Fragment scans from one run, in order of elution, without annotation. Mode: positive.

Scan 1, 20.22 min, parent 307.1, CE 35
| m/z | rel. int. |
|---|---|
| 175.1 | 25 |
| 246.1 | 20 |
| 263.1 | 224 |
| 290.3 | 60 |
| 291.1 | 999 |

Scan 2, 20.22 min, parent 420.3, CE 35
| m/z | rel. int. |
|---|---|
| 219.3 | 592 |
| 220.3 | 744 |
| 221.2 | 324 |
| 358.3 | 385 |
| 359.2 | 845 |
| 377.2 | 999 |
| 378.4 | 377 |
| 403.6 | 360 |
| 404.5 | 947 |
| 412.9 | 332 |

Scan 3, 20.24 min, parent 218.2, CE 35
| m/z | rel. int. |
|---|---|
| 158.2 | 351 |
| 159.1 | 786 |
| 160.1 | 846 |
| 161.1 | 200 |
| 175.2 | 477 |
| 176.2 | 999 |
| 177.2 | 903 |
| 178.2 | 116 |
| 202.1 | 93 |
| 203.1 | 96 |

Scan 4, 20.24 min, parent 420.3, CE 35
| m/z | rel. int. |
|---|---|
| 219.2 | 339 |
| 220.3 | 379 |
| 312.4 | 249 |
| 330.0 | 263 |
| 358.4 | 616 |
| 359.3 | 999 |
| 377.2 | 755 |
| 378.3 | 247 |
| 403.3 | 361 |
| 404.2 | 639 |

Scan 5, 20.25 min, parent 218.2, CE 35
| m/z | rel. int. |
|---|---|
| 115.1 | 64 |
| 157.5 | 72 |
| 158.2 | 579 |
| 159.1 | 650 |
| 160.2 | 171 |
| 175.2 | 999 |
| 176.2 | 562 |
| 177.2 | 66 |
| 183.2 | 71 |
| 201.1 | 126 |

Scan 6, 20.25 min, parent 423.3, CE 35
| m/z | rel. int. |
|---|---|
| 220.2 | 313 |
| 221.4 | 210 |
| 312.6 | 234 |
| 313.5 | 429 |
| 314.4 | 493 |
| 331.0 | 263 |
| 360.2 | 999 |
| 378.2 | 637 |
| 405.3 | 510 |
| 414.1 | 233 |

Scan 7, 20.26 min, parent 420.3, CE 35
| m/z | rel. int. |
|---|---|
| 218.2 | 338 |
| 219.3 | 492 |
| 220.2 | 295 |
| 236.2 | 272 |
| 311.7 | 245 |
| 357.4 | 331 |
| 358.3 | 999 |
| 376.2 | 372 |
| 402.6 | 219 |
| 403.3 | 437 |

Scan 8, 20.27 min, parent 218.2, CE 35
| m/z | rel. int. |
|---|---|
| 116.1 | 104 |
| 158.2 | 385 |
| 159.2 | 913 |
| 160.2 | 928 |
| 161.1 | 225 |
| 175.2 | 547 |
| 176.2 | 999 |
| 177.2 | 826 |
| 178.3 | 130 |
| 191.4 | 125 |

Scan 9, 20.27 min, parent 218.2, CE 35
| m/z | rel. int. |
|---|---|
| 87.1 | 54 |
| 115.1 | 62 |
| 158.1 | 613 |
| 159.2 | 639 |
| 160.2 | 140 |
| 175.2 | 999 |
| 176.2 | 587 |
| 177.2 | 85 |
| 183.2 | 65 |
| 201.2 | 112 |

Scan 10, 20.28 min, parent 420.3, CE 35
| m/z | rel. int. |
|---|---|
| 219.2 | 177 |
| 220.2 | 204 |
| 313.0 | 246 |
| 313.9 | 223 |
| 330.0 | 198 |
| 358.1 | 230 |
| 359.2 | 999 |
| 377.3 | 288 |
| 403.4 | 164 |
| 404.3 | 402 |

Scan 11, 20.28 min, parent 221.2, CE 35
| m/z | rel. int. |
|---|---|
| 159.4 | 63 |
| 160.1 | 722 |
| 161.1 | 246 |
| 177.1 | 999 |
| 178.3 | 183 |
| 185.3 | 66 |
| 191.5 | 122 |
| 192.2 | 64 |
| 203.2 | 94 |
| 212.0 | 104 |

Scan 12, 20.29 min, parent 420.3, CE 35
| m/z | rel. int. |
|---|---|
| 218.2 | 250 |
| 219.3 | 279 |
| 220.2 | 153 |
| 236.2 | 198 |
| 237.1 | 134 |
| 350.1 | 93 |
| 358.1 | 999 |
| 376.2 | 179 |
| 403.4 | 239 |
| 404.4 | 93 |

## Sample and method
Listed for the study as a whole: Medicago truncatula, blank sample
Mass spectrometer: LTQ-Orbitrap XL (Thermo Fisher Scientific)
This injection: cultivar: Jemalong A17; organism: Medicago truncatula; treatment: 13C-labeled; tissue: shoot
Title: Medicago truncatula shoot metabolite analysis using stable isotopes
